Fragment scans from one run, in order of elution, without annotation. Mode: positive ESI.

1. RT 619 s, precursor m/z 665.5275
107.085, 483; 108.083, 483; 148.127, 644; 159.967, 569; 226.950, 730; 257.208, 472; 264.935, 505; 311.301, 526; 362.921, 902; 369.164, 526; 383.195, 483; 421.355, 494; 472.373, 612; 533.456, 741; 551.284, 516; 562.335, 494; 567.472, 483; 593.431, 548; 599.434, 698; 603.667, 537; 633.339, 634; 634.877, 483; 639.892, 558; 644.361, 752; 662.428, 677; 662.517, 999; 663.391, 644; 663.474, 967

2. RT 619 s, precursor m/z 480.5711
107.026, 678; 165.131, 946; 170.146, 696; 176.103, 696; 230.278, 714; 242.288, 928; 254.010, 874; 256.302, 767; 261.072, 874; 261.181, 928; 274.743, 678; 278.886, 660; 288.933, 678; 324.808, 642; 342.854, 642; 356.302, 821; 371.335, 803; 382.899, 821; 396.207, 678; 408.379, 928; 412.160, 678; 416.345, 821; 423.343, 714; 434.194, 642; 461.920, 999; 467.752, 696; 478.259, 749; 478.396, 642

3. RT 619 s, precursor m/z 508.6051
164.104, 297; 187.153, 310; 191.034, 270; 192.901, 270; 239.141, 257; 242.914, 270; 284.327, 304; 306.911, 331; 319.169, 290; 374.225, 310; 386.306, 358; 388.955, 270; 397.941, 304; 414.272, 283; 439.404, 547; 441.929, 263; 444.796, 425; 465.795, 385; 471.807, 290; 477.457, 378; 490.516, 310; 491.432, 999; 492.415, 425; 493.439, 297; 498.795, 283; 505.467, 304; 506.295, 277; 506.470, 304

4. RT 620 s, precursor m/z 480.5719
161.094, 250; 165.205, 216; 165.914, 204; 201.981, 261; 219.126, 204; 252.875, 199; 256.293, 375; 271.316, 250; 277.286, 199; 278.228, 221; 291.217, 227; 352.320, 250; 369.202, 244; 425.914, 284; 429.268, 227; 437.268, 233; 443.818, 301; 444.812, 204; 448.223, 204; 449.248, 199; 449.454, 255; 471.404, 358; 477.254, 170; 478.268, 999; 478.420, 153; 478.521, 233

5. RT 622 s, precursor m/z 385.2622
102.011, 497; 159.110, 224; 160.993, 999; 161.992, 171; 214.018, 171; 231.106, 214; 249.909, 263; 250.870, 263; 254.864, 180; 273.116, 385; 274.121, 151; 275.117, 146; 351.204, 171; 381.798, 195; 383.185, 180; 383.279, 380; 383.314, 176

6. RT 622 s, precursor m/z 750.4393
133.098, 74; 142.938, 81; 158.953, 69; 226.950, 118; 232.907, 71; 291.904, 64; 294.945, 71; 306.887, 72; 331.794, 66; 341.154, 69; 361.268, 78; 411.300, 80; 476.236, 77; 500.348, 83; 527.403, 71; 631.542, 66; 667.533, 87; 693.340, 78; 697.355, 67; 704.310, 72; 706.678, 69; 709.379, 999; 710.382, 533; 711.372, 497; 712.389, 319; 712.457, 72; 713.379, 86; 746.847, 117

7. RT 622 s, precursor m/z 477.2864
112.109, 193; 131.051, 202; 162.979, 171; 169.083, 210; 184.887, 197; 191.180, 237; 226.944, 184; 238.164, 202; 255.207, 210; 256.863, 206; 266.149, 175; 283.328, 219; 335.351, 188; 365.799, 197; 396.406, 184; 405.424, 219; 413.272, 188; 418.268, 171; 423.261, 210; 433.191, 184; 448.221, 228; 449.233, 241; 457.393, 175; 462.062, 254; 463.239, 162; 474.478, 167; 475.252, 175; 475.326, 999

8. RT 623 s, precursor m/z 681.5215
133.094, 237; 158.968, 222; 173.045, 237; 226.949, 758; 270.982, 213; 286.859, 242; 308.885, 208; 322.878, 280; 356.182, 218; 393.234, 204; 400.255, 218; 401.004, 218; 412.092, 199; 440.454, 218; 448.793, 213; 456.857, 256; 457.751, 213; 557.442, 213; 578.846, 199; 592.807, 208; 611.435, 213; 666.469, 222; 667.549, 204; 677.494, 999; 678.439, 412; 678.499, 796; 679.429, 312; 679.513, 488

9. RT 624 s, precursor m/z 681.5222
134.095, 145; 158.964, 205; 226.093, 150; 226.949, 295; 232.904, 153; 265.113, 166; 296.214, 142; 306.890, 150; 310.008, 139; 311.268, 169; 319.037, 123; 365.265, 153; 392.859, 139; 408.926, 128; 413.264, 164; 429.400, 125; 443.286, 134; 530.593, 128; 549.353, 153; 555.756, 125; 611.417, 128; 631.416, 156; 677.400, 257; 677.504, 543; 678.502, 999; 679.434, 319; 679.509, 758; 679.569, 273

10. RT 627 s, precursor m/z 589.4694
105.068, 366; 109.105, 298; 142.855, 372; 161.142, 323; 230.114, 341; 250.192, 304; 251.093, 279; 291.129, 310; 293.204, 279; 294.104, 323; 305.219, 310; 317.890, 292; 320.864, 478; 353.254, 279; 388.846, 776; 411.348, 267; 426.160, 366; 469.535, 273; 509.362, 279; 528.453, 285; 540.328, 261; 542.213, 267; 558.517, 261; 586.428, 546; 586.513, 577; 587.265, 267; 587.400, 782; 587.508, 999

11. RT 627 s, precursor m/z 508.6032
90.976, 514; 107.969, 500; 154.133, 614; 199.997, 542; 216.942, 642; 226.251, 528; 276.795, 514; 306.896, 999; 311.942, 785; 334.346, 656; 343.318, 599; 347.917, 542; 352.801, 500; 363.787, 500; 407.269, 571; 426.768, 556; 439.159, 585; 439.401, 514; 445.349, 571; 468.311, 614; 469.806, 699; 471.797, 614; 475.314, 556; 491.408, 942; 505.328, 514; 506.380, 628; 506.470, 614; 506.899, 571

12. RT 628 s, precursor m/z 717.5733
91.067, 174; 226.950, 370; 227.141, 189; 242.923, 201; 287.226, 201; 301.136, 193; 329.234, 170; 349.199, 999; 350.207, 174; 362.927, 293; 368.234, 170; 380.872, 174; 386.298, 220; 444.876, 181; 447.902, 231; 455.334, 193; 517.498, 228; 537.275, 212; 574.399, 181; 579.496, 174; 600.608, 189; 658.604, 197; 696.537, 181; 712.572, 189; 715.534, 224; 715.565, 374; 715.652, 208; 717.581, 378

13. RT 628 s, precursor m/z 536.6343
142.118, 396; 151.145, 424; 163.152, 518; 236.134, 452; 250.183, 584; 257.224, 396; 264.267, 679; 270.320, 396; 282.278, 716; 284.323, 471; 285.303, 443; 370.717, 452; 371.112, 386; 406.389, 415; 409.344, 434; 413.814, 396; 439.484, 396; 455.330, 396; 471.058, 500; 473.290, 443; 473.788, 405; 507.237, 424; 521.509, 999; 522.543, 415; 533.567, 396; 534.250, 396; 534.512, 820; 534.575, 490

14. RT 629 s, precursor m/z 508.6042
198.074, 822; 226.775, 808; 257.300, 632; 274.189, 617; 301.199, 602; 303.909, 573; 315.248, 720; 370.411, 676; 402.959, 587; 421.387, 632; 425.351, 587; 437.880, 691; 444.867, 676; 466.787, 602; 484.208, 587; 487.801, 691; 492.485, 573; 493.548, 661; 501.581, 749; 505.341, 734; 505.408, 587; 505.433, 984; 505.473, 573; 506.344, 646; 506.380, 705; 506.477, 602; 506.514, 999; 506.590, 852

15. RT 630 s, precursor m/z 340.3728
75.060, 629; 137.133, 506; 151.053, 678; 184.154, 543; 247.718, 530; 286.338, 518; 288.068, 444; 299.165, 481; 303.307, 530; 325.200, 543; 338.264, 506; 338.346, 999

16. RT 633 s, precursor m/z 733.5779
226.949, 999; 231.103, 293; 249.159, 260; 257.131, 288; 270.258, 260; 270.923, 271; 294.931, 378; 306.883, 277; 362.921, 852; 398.278, 260; 430.916, 988; 495.560, 293; 498.904, 779; 522.609, 339; 534.874, 282; 556.540, 254; 558.579, 316; 592.535, 254; 632.367, 254; 666.506, 254; 669.570, 293; 729.502, 474; 729.549, 361; 730.534, 519; 730.597, 339; 731.461, 485; 731.556, 423; 731.606, 288

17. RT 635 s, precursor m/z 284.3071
98.960, 480; 135.050, 753; 147.116, 545; 155.178, 597; 156.946, 493; 203.804, 545; 212.168, 506; 216.925, 999; 239.203, 584; 241.898, 701; 243.802, 623; 243.873, 584; 244.891, 701; 247.236, 480; 255.204, 467; 259.082, 493; 261.897, 532; 282.196, 506

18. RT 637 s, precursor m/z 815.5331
91.075, 746; 134.166, 936; 146.118, 544; 158.968, 999; 190.970, 733; 192.080, 708; 193.100, 519; 226.948, 961; 241.910, 759; 270.134, 708; 305.219, 657; 350.007, 581; 356.347, 519; 361.312, 531; 378.901, 531; 466.534, 645; 503.370, 695; 513.932, 506; 522.577, 569; 540.895, 506; 546.876, 683; 592.820, 708; 646.828, 531; 654.611, 506; 728.338, 519; 738.503, 556; 762.829, 632; 807.428, 569

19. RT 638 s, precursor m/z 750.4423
226.949, 55; 653.318, 44; 693.346, 36; 694.343, 39; 709.378, 999; 710.381, 564; 711.379, 626; 712.381, 178; 713.382, 77; 746.856, 31

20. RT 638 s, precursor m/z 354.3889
81.989, 276; 218.915, 212; 231.106, 224; 261.146, 322; 267.276, 327; 284.293, 999; 285.291, 195; 286.296, 224; 288.918, 195; 289.810, 270; 302.731, 253; 314.178, 235; 335.162, 247; 349.282, 304; 352.349, 218; 352.794, 218

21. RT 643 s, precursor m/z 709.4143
105.066, 76; 135.925, 79; 226.946, 182; 262.888, 86; 301.187, 84; 321.240, 84; 336.197, 83; 370.850, 91; 378.296, 76; 437.287, 77; 456.395, 76; 494.551, 93; 498.901, 100; 572.849, 77; 592.459, 81; 599.417, 84; 623.666, 84; 642.285, 117; 643.124, 81; 689.495, 201; 690.486, 77; 691.498, 105; 705.793, 95; 706.559, 105; 707.160, 91; 707.408, 83; 707.501, 999; 707.574, 163

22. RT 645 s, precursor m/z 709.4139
135.003, 89; 212.143, 100; 226.948, 140; 249.257, 102; 294.943, 113; 295.193, 87; 334.348, 87; 362.920, 104; 383.898, 93; 387.157, 91; 401.101, 87; 427.297, 89; 510.875, 87; 565.484, 102; 591.447, 162; 640.452, 87; 642.288, 107; 646.460, 106; 665.288, 95; 676.998, 109; 686.294, 89; 691.484, 100; 705.462, 98; 705.496, 115; 706.422, 89; 706.474, 169; 707.499, 999; 707.589, 229

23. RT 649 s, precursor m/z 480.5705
165.051, 523; 204.096, 535; 206.034, 595; 228.270, 678; 239.021, 488; 242.278, 701; 245.202, 642; 256.302, 583; 346.860, 440; 375.106, 535; 384.711, 630; 442.251, 464; 448.383, 500; 459.232, 416; 460.906, 476; 477.390, 999; 478.417, 571

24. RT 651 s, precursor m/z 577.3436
96.067, 169; 199.133, 169; 226.224, 165; 243.941, 187; 297.325, 172; 310.337, 169; 314.213, 183; 318.215, 169; 320.852, 162; 368.345, 216; 401.305, 180; 410.339, 528; 411.346, 165; 442.872, 183; 447.212, 187; 463.246, 183; 485.434, 172; 501.394, 363; 507.270, 345; 511.394, 169; 535.270, 999; 536.264, 525; 536.338, 252; 574.407, 208; 574.480, 413; 575.407, 338; 575.473, 406; 575.520, 208

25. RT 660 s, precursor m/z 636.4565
158.962, 343; 226.950, 999; 227.950, 206; 274.182, 143; 294.943, 215; 301.202, 170; 302.869, 188; 360.318, 140; 362.924, 647; 367.169, 137; 396.212, 155; 430.912, 596; 432.912, 215; 438.223, 274; 498.895, 164; 520.495, 155; 552.312, 170; 566.883, 221; 587.414, 137; 589.456, 146; 621.780, 155; 633.522, 221; 633.576, 230; 634.378, 167; 634.423, 310; 634.480, 146; 634.509, 271; 634.557, 206

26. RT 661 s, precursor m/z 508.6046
110.097, 483; 181.187, 417; 184.884, 615; 226.945, 483; 236.245, 450; 237.115, 417; 252.882, 439; 254.289, 505; 256.263, 439; 256.306, 999; 262.260, 472; 285.308, 450; 286.314, 505; 296.966, 505; 361.798, 505; 373.156, 538; 374.876, 450; 406.880, 450; 416.447, 527; 422.496, 428; 438.789, 450; 443.337, 538; 492.486, 472; 503.470, 494; 505.326, 779; 505.377, 472; 506.256, 450; 506.556, 439

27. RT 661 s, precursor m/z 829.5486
122.094, 258; 138.044, 295; 176.106, 270; 216.928, 515; 226.950, 999; 252.882, 276; 283.257, 314; 310.373, 383; 319.144, 258; 321.156, 339; 339.201, 258; 369.259, 276; 372.318, 320; 405.220, 283; 407.278, 258; 420.875, 314; 421.936, 283; 430.917, 283; 438.524, 283; 488.774, 283; 497.472, 283; 499.307, 276; 540.793, 333; 625.375, 264; 706.515, 264; 762.547, 314; 825.628, 308; 827.626, 465

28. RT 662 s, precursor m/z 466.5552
135.050, 506; 158.959, 675; 183.932, 428; 196.134, 636; 226.954, 857; 242.292, 662; 243.286, 740; 264.903, 545; 284.817, 662; 296.297, 610; 300.788, 519; 347.944, 519; 399.220, 532; 400.980, 688; 430.898, 441; 456.844, 454; 464.376, 519; 464.522, 999; 464.747, 610

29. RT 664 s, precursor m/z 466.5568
133.098, 806; 152.927, 754; 154.160, 806; 156.128, 771; 184.890, 824; 210.119, 999; 214.251, 789; 221.231, 789; 223.148, 789; 227.954, 841; 265.972, 736; 286.811, 754; 292.250, 771; 292.911, 806; 317.393, 876; 323.342, 999; 353.785, 876; 362.921, 771; 388.315, 876; 395.331, 859; 404.926, 912; 417.819, 912; 417.872, 947; 430.290, 859; 460.363, 771; 463.383, 754; 464.420, 912; 464.520, 771

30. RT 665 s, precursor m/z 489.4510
147.833, 331; 158.966, 266; 173.131, 295; 184.891, 426; 211.113, 230; 216.927, 798; 226.950, 709; 260.155, 254; 275.248, 290; 293.125, 260; 320.859, 236; 334.830, 325; 353.059, 254; 361.777, 266; 393.975, 266; 397.658, 266; 438.733, 230; 450.298, 254; 471.785, 260; 486.118, 272; 486.501, 609; 487.356, 999; 487.411, 378; 487.506, 585; 487.825, 230; 487.941, 236

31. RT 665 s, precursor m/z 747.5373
693.350, 81; 694.343, 41; 709.378, 999; 710.382, 343; 711.381, 232; 712.384, 46

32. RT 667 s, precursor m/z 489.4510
112.936, 339; 141.957, 461; 158.969, 365; 168.103, 400; 175.145, 391; 216.918, 721; 222.907, 426; 226.952, 426; 243.935, 356; 280.260, 339; 285.784, 365; 308.901, 330; 311.109, 478; 352.899, 347; 409.980, 374; 416.425, 339; 417.404, 382; 419.982, 347; 423.481, 356; 424.465, 365; 425.248, 374; 447.767, 391; 455.164, 408; 486.393, 417; 486.509, 999; 487.316, 356; 487.354, 687; 487.498, 617

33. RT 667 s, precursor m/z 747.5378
226.949, 41; 287.155, 30; 327.103, 30; 469.269, 101; 521.221, 30; 534.841, 39; 579.361, 45; 581.472, 31; 612.923, 34; 653.328, 43; 693.346, 107; 705.502, 38; 709.380, 999; 709.548, 31; 710.383, 401; 711.380, 236; 712.371, 85; 743.510, 38; 744.580, 32; 744.643, 35; 744.837, 48; 745.577, 34

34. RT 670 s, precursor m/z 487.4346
158.964, 580; 160.080, 886; 210.107, 999; 224.023, 596; 268.262, 596; 350.260, 564; 362.925, 612; 376.317, 580; 390.353, 629; 408.408, 790; 417.982, 741; 419.464, 645; 419.729, 870; 421.243, 612; 451.067, 645; 466.468, 612; 484.358, 870; 485.339, 999; 485.388, 532; 485.701, 677

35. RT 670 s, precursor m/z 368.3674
113.131, 122; 118.973, 151; 149.133, 173; 163.058, 132; 205.015, 135; 282.313, 999; 283.183, 167; 283.313, 475; 298.276, 141; 301.172, 180; 301.209, 128; 308.329, 218; 309.213, 138; 326.336, 617; 327.343, 125; 352.282, 135; 366.365, 135

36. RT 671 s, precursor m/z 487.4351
50.025, 556; 135.101, 412; 139.852, 453; 184.077, 453; 210.108, 824; 212.109, 505; 226.945, 855; 252.976, 464; 268.269, 464; 301.689, 443; 309.923, 464; 314.806, 433; 343.783, 464; 348.207, 453; 352.797, 464; 353.040, 515; 395.969, 536; 419.453, 556; 420.137, 402; 447.051, 484; 448.243, 515; 484.211, 474; 485.245, 484; 485.323, 813; 485.364, 999; 485.480, 474

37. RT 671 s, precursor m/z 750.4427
80.949, 55; 158.960, 96; 165.087, 50; 226.949, 78; 257.233, 48; 259.174, 55; 325.266, 54; 329.227, 53; 347.123, 46; 430.910, 68; 591.250, 54; 655.310, 73; 671.408, 47; 675.054, 53; 680.422, 68; 695.357, 75; 705.504, 69; 709.377, 999; 710.383, 692; 711.380, 490; 712.386, 245; 713.395, 82; 732.726, 51; 746.835, 70; 747.477, 49; 747.634, 69; 748.502, 53; 748.632, 48

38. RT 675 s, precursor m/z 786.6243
158.972, 317; 223.919, 338; 226.951, 806; 227.958, 338; 266.184, 372; 279.084, 888; 289.146, 324; 298.095, 482; 346.164, 344; 353.161, 379; 360.179, 331; 392.831, 317; 413.325, 338; 430.911, 503; 584.121, 324; 623.450, 365; 648.420, 475; 650.445, 579; 674.467, 393; 677.427, 654; 682.331, 351; 716.431, 331; 718.425, 530; 729.523, 999; 742.513, 427; 783.633, 324; 784.601, 799; 784.646, 503

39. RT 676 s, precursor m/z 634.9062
123.118, 133; 144.088, 176; 152.109, 151; 158.959, 274; 189.069, 167; 199.098, 145; 214.149, 173; 226.949, 598; 252.876, 126; 258.083, 126; 286.175, 157; 341.191, 182; 357.240, 139; 362.925, 537; 372.037, 133; 394.204, 321; 396.200, 126; 430.913, 999; 470.191, 201; 482.516, 133; 499.889, 139; 574.301, 139; 631.357, 157; 631.398, 194; 632.122, 157; 632.474, 163; 632.550, 160; 632.813, 151

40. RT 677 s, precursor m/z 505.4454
123.125, 185; 137.018, 172; 184.889, 139; 199.178, 156; 226.945, 149; 230.256, 139; 239.024, 143; 256.260, 558; 284.293, 204; 298.218, 149; 303.149, 136; 320.857, 217; 321.867, 172; 346.793, 162; 368.394, 139; 424.345, 143; 437.009, 146; 438.250, 133; 454.306, 198; 476.846, 149; 490.723, 172; 502.327, 143; 502.420, 243; 502.521, 282; 503.301, 175; 503.409, 999; 503.537, 152; 503.808, 143

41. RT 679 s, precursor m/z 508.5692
100.076, 168; 177.888, 146; 179.031, 150; 194.186, 179; 219.180, 146; 231.167, 165; 256.261, 564; 257.261, 421; 262.247, 154; 270.318, 143; 282.263, 165; 283.311, 146; 284.293, 556; 285.298, 150; 324.331, 165; 340.351, 143; 343.858, 143; 378.228, 143; 394.949, 143; 397.437, 161; 401.873, 187; 406.037, 198; 410.715, 157; 438.160, 157; 492.530, 172; 505.419, 999; 505.537, 209; 506.429, 999

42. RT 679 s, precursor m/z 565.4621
77.091, 45; 104.952, 59; 105.068, 119; 158.962, 131; 226.951, 406; 227.964, 47; 229.101, 47; 268.304, 46; 281.194, 46; 283.163, 45; 285.133, 54; 287.138, 999; 288.140, 140; 289.152, 133; 294.936, 84; 330.836, 45; 362.925, 391; 363.928, 66; 430.915, 81; 459.852, 53; 478.458, 60; 536.570, 45; 550.509, 54; 562.524, 66; 563.373, 67; 563.440, 115; 563.521, 71; 563.616, 50

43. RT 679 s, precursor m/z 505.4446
119.086, 305; 184.891, 389; 186.185, 311; 186.892, 319; 196.121, 319; 214.210, 305; 217.043, 333; 235.127, 375; 252.869, 297; 256.204, 305; 256.264, 722; 262.245, 481; 262.711, 297; 285.297, 475; 285.321, 290; 320.862, 333; 340.085, 319; 388.853, 305; 390.299, 297; 424.753, 397; 439.164, 333; 465.478, 297; 471.107, 389; 495.560, 311; 499.854, 347; 502.495, 411; 503.296, 333; 503.410, 999

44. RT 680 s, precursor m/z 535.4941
253.158, 38; 532.534, 60; 533.320, 38; 533.381, 45; 533.456, 999; 533.534, 39

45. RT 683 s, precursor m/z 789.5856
125.934, 164; 197.147, 152; 205.078, 161; 207.096, 145; 243.944, 158; 251.087, 522; 252.096, 224; 255.152, 145; 261.069, 161; 279.081, 999; 280.090, 240; 297.099, 218; 447.893, 149; 505.282, 303; 554.553, 145; 567.479, 145; 598.506, 193; 620.424, 155; 638.349, 152; 672.424, 149; 674.456, 155; 677.423, 193; 684.143, 149; 721.473, 149; 729.531, 284; 730.533, 174; 786.568, 256; 787.589, 253

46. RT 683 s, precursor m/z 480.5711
180.011, 787; 227.251, 826; 239.113, 999; 255.279, 826; 256.298, 730; 262.252, 826; 270.329, 884; 273.174, 691; 276.957, 941; 279.277, 884; 307.175, 691; 323.345, 730; 336.894, 864; 355.264, 749; 373.092, 807; 383.240, 711; 410.455, 768; 420.430, 903; 438.466, 826; 465.484, 826; 477.324, 826; 478.416, 711

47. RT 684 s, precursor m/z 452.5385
144.865, 362; 168.147, 482; 229.092, 370; 239.138, 379; 242.285, 310; 326.176, 465; 331.282, 319; 352.813, 301; 355.911, 301; 361.301, 396; 405.740, 362; 438.471, 362; 450.357, 999

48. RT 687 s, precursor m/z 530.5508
122.091, 104; 158.963, 152; 165.067, 89; 165.128, 82; 165.955, 93; 201.981, 89; 226.950, 999; 227.962, 93; 228.951, 91; 241.140, 89; 253.151, 418; 255.166, 87; 284.850, 95; 291.109, 84; 347.369, 93; 385.317, 91; 399.371, 87; 430.908, 85; 465.791, 95; 473.992, 110; 498.924, 101; 520.578, 99; 527.317, 95; 528.380, 82; 528.524, 78; 528.840, 91; 528.898, 80

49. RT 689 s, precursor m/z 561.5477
105.065, 229; 217.108, 229; 226.951, 494; 227.968, 239; 242.286, 229; 246.164, 266; 260.231, 223; 264.277, 276; 266.237, 223; 270.109, 239; 279.189, 223; 283.292, 245; 287.138, 856; 306.163, 223; 330.903, 255; 479.397, 234; 480.411, 282; 528.658, 229; 541.443, 303; 547.529, 234; 551.137, 255; 558.508, 229; 558.559, 834; 559.388, 999; 559.513, 681; 559.536, 633; 559.556, 447; 559.567, 494

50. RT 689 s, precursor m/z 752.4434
226.954, 121; 249.112, 95; 253.193, 91; 279.093, 98; 361.015, 102; 369.341, 93; 401.093, 84; 411.314, 98; 420.817, 98; 456.837, 85; 499.313, 84; 553.363, 98; 562.526, 102; 639.345, 100; 663.453, 97; 675.157, 104; 693.340, 98; 706.506, 152; 709.382, 999; 710.389, 587; 711.383, 321; 712.390, 184; 726.800, 117; 749.513, 163; 750.428, 85; 750.501, 111; 750.548, 254; 752.451, 124

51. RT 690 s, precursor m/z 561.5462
157.086, 215; 158.962, 196; 213.923, 225; 220.174, 234; 265.283, 273; 287.144, 999; 290.282, 206; 290.953, 244; 294.317, 234; 301.220, 239; 306.769, 201; 362.029, 196; 362.912, 201; 495.061, 206; 499.428, 210; 512.482, 196; 521.342, 239; 526.828, 201; 541.956, 201; 542.514, 306; 547.633, 215; 558.457, 315; 558.499, 421; 558.550, 516; 559.384, 688; 559.508, 640; 559.561, 626; 559.889, 225

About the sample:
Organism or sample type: Cyanobacteria
Acquired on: maXis
Preparation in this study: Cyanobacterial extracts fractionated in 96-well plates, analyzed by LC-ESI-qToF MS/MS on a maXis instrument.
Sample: method: LC-ESI-qToF MS/MS, maXis
Dataset: Cyanobacteria
